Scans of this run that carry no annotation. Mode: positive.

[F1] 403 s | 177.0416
[93.027,6]
[95.038,2]
[111.033,2]
[121.020,33]
[122.024,5]
[129.998,3]
[131.079,3]
[148.812,2]
[149.013,100]
[150.014,15]
[150.932,2]

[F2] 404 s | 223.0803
[121.020,16]
[149.013,100]
[150.016,11]

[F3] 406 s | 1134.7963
[104.054,31]
[110.069,94]
[120.078,56]
[129.099,100]
[136.073,69]
[143.114,24]
[156.073,56]
[166.057,49]
[181.092,22]
[183.143,25]
[186.120,43]
[189.121,34]
[197.126,32]
[209.139,33]
[213.085,35]
[220.105,54]
[226.150,29]
[237.130,80]
[284.118,84]
[319.134,26]
[350.213,61]
[383.189,33]
[451.260,32]
[502.252,23]
[584.284,23]
[655.315,30]
[656.339,22]
[738.886,29]

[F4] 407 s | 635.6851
[103.053,31]
[110.070,74]
[120.079,100]
[129.100,94]
[136.072,50]
[137.076,23]
[141.100,27]
[156.075,32]
[159.088,73]
[166.060,29]
[170.062,30]
[171.073,24]
[176.113,26]
[185.164,29]
[186.084,23]
[187.067,24]
[192.078,25]
[201.124,25]
[209.101,41]
[213.160,23]
[220.106,29]
[237.132,88]
[240.132,27]
[256.146,34]
[266.156,34]
[284.122,35]
[287.147,28]
[310.182,25]

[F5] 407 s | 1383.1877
[110.070,38]
[120.080,100]
[129.065,20]
[129.100,57]
[136.074,53]
[143.115,20]
[152.054,20]
[169.095,23]
[171.110,26]
[189.121,23]
[201.120,19]
[219.111,21]
[226.114,25]
[240.096,29]
[242.147,23]
[249.157,23]
[266.156,43]
[284.122,55]
[397.202,25]
[418.210,20]
[628.333,21]
[656.337,23]
[656.581,20]
[685.365,24]
[730.641,22]
[730.875,22]
[767.673,23]
[974.168,27]

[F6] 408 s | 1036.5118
[102.052,29]
[110.066,40]
[120.075,68]
[129.096,93]
[136.071,100]
[141.094,28]
[159.084,47]
[166.079,31]
[183.110,28]
[197.120,35]
[201.115,49]
[213.152,46]
[230.104,29]
[240.126,29]
[253.108,48]
[277.111,29]
[284.147,27]
[313.149,27]
[364.136,26]
[382.146,31]
[412.204,61]
[430.216,65]
[543.292,41]
[664.310,32]
[672.800,51]
[673.300,56]
[729.363,40]
[736.362,30]

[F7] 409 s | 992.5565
[110.068,51]
[111.070,22]
[120.076,56]
[129.097,100]
[130.058,17]
[136.072,60]
[143.112,24]
[156.070,19]
[159.087,41]
[161.087,22]
[166.055,25]
[183.107,22]
[183.141,20]
[186.116,18]
[187.060,21]
[189.077,31]
[199.101,23]
[201.115,25]
[207.105,18]
[209.132,17]
[211.137,27]
[213.077,33]
[220.098,23]
[226.146,18]
[237.125,46]
[284.116,18]
[319.132,20]
[350.206,21]

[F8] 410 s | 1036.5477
[110.069,43]
[120.081,82]
[121.081,34]
[129.101,81]
[136.075,100]
[155.084,40]
[157.096,39]
[159.087,41]
[166.086,90]
[167.084,48]
[201.123,34]
[213.124,51]
[217.084,45]
[253.118,48]
[256.147,35]
[258.148,53]
[284.139,33]
[313.151,57]
[359.191,42]
[385.189,33]
[412.217,43]
[430.227,49]
[543.310,89]
[672.822,42]
[673.321,65]
[673.820,36]
[736.379,43]
[736.881,36]

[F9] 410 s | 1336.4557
[101.072,45]
[102.058,29]
[110.073,62]
[120.080,100]
[129.101,79]
[132.101,34]
[136.074,76]
[138.054,53]
[167.082,33]
[168.063,30]
[171.112,29]
[189.122,46]
[200.139,28]
[204.084,32]
[226.157,31]
[249.123,35]
[284.120,99]
[347.168,32]
[363.164,38]
[656.837,40]
[684.865,37]
[685.109,32]
[730.899,35]
[731.141,39]
[731.392,46]
[875.114,45]
[912.478,32]
[913.488,28]

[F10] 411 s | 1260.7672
[101.073,33]
[110.071,50]
[120.080,97]
[129.102,100]
[130.103,24]
[136.074,72]
[138.053,39]
[141.099,40]
[143.116,29]
[171.073,29]
[171.110,30]
[191.114,33]
[201.123,30]
[217.082,24]
[217.133,31]
[219.111,31]
[226.115,36]
[226.155,45]
[240.132,45]
[284.122,80]
[590.302,26]
[656.346,26]
[656.594,27]
[684.862,24]
[685.109,32]
[714.117,25]
[730.911,26]
[865.451,35]

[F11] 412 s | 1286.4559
[120.082,91]
[129.102,100]
[132.102,32]
[136.077,60]
[143.121,29]
[152.060,28]
[185.129,51]
[185.164,25]
[189.127,25]
[191.118,24]
[200.106,36]
[208.075,24]
[219.114,22]
[228.132,22]
[240.104,25]
[284.130,47]
[366.137,22]
[603.313,27]
[631.836,23]
[654.851,32]
[656.604,36]
[685.126,27]
[713.403,25]
[730.891,23]
[731.149,22]
[780.731,25]
[875.130,26]
[884.458,23]

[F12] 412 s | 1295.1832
[103.056,30]
[104.052,19]
[110.072,30]
[120.081,100]
[129.103,73]
[132.102,22]
[136.076,58]
[138.056,34]
[158.092,28]
[185.129,28]
[189.125,21]
[200.106,23]
[201.123,29]
[203.105,19]
[204.088,19]
[216.099,21]
[226.119,24]
[226.159,29]
[231.103,20]
[266.159,21]
[284.125,34]
[649.335,25]
[655.342,19]
[656.601,21]
[684.623,29]
[685.127,27]
[713.651,20]
[875.133,19]

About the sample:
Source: Homo sapiens
Instrument: maXis
Preparation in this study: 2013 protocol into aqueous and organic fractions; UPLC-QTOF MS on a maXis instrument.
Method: aqueous extract, maXis
Material: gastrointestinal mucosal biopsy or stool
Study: Human dataset
